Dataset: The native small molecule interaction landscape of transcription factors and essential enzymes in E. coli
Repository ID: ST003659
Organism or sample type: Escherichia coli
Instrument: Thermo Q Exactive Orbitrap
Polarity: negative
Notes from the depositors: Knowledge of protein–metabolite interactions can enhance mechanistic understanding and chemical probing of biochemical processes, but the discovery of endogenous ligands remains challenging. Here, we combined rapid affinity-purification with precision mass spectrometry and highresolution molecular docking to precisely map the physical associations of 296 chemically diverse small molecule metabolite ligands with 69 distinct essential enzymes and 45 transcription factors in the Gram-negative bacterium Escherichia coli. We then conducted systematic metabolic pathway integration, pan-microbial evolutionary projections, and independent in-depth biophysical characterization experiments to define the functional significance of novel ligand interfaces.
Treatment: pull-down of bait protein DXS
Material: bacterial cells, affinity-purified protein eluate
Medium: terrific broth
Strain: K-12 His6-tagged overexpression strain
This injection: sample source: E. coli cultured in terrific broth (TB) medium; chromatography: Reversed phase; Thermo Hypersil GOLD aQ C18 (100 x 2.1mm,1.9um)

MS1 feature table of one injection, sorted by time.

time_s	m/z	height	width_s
516	173.956	8.1e4	19
517	229.144	9.6e4	40
517	433.298	8.9e4	13
518	333.273	1.2e5	37
518	551.343	6.6e4	9
520	247.118	1.1e5	13
520	226.072	8.7e4	9
521	358.277	1.0e5	37
521	325.129	1.0e5	27
521	243.018	8.7e4	14
523	165.054	9.4e4	16
523	153.018	6.4e4	8
524	122.023	1.0e5	12
527	228.087	1.3e5	37
527	151.987	1.3e5	36
527	168.019	1.2e5	42
527	385.186	1.2e5	64
527	299.186	1.2e5	43
527	477.289	1.2e5	30
527	198.113	1.2e5	35
527	355.176	1.1e5	58
527	455.293	1.1e5	8
527	535.312	1.1e5	19
527	431.228	1.1e5	38
527	158.081	1.0e5	10
527	417.286	9.6e4	8
528	267.124	1.2e5	61
528	369.240	1.0e5	5
529	244.985	1.3e5	40
529	415.233	1.0e5	29
529	402.006	8.4e4	15
530	178.993	1.0e5	49
530	274.137	8.4e4	30
531	130.943	9.6e4	5
532	556.303	9.6e4	10
534	171.084	1.2e5	65
534	297.047	1.1e5	12
534	303.108	1.1e5	6
534	287.077	9.7e4	12
534	371.207	8.1e4	14
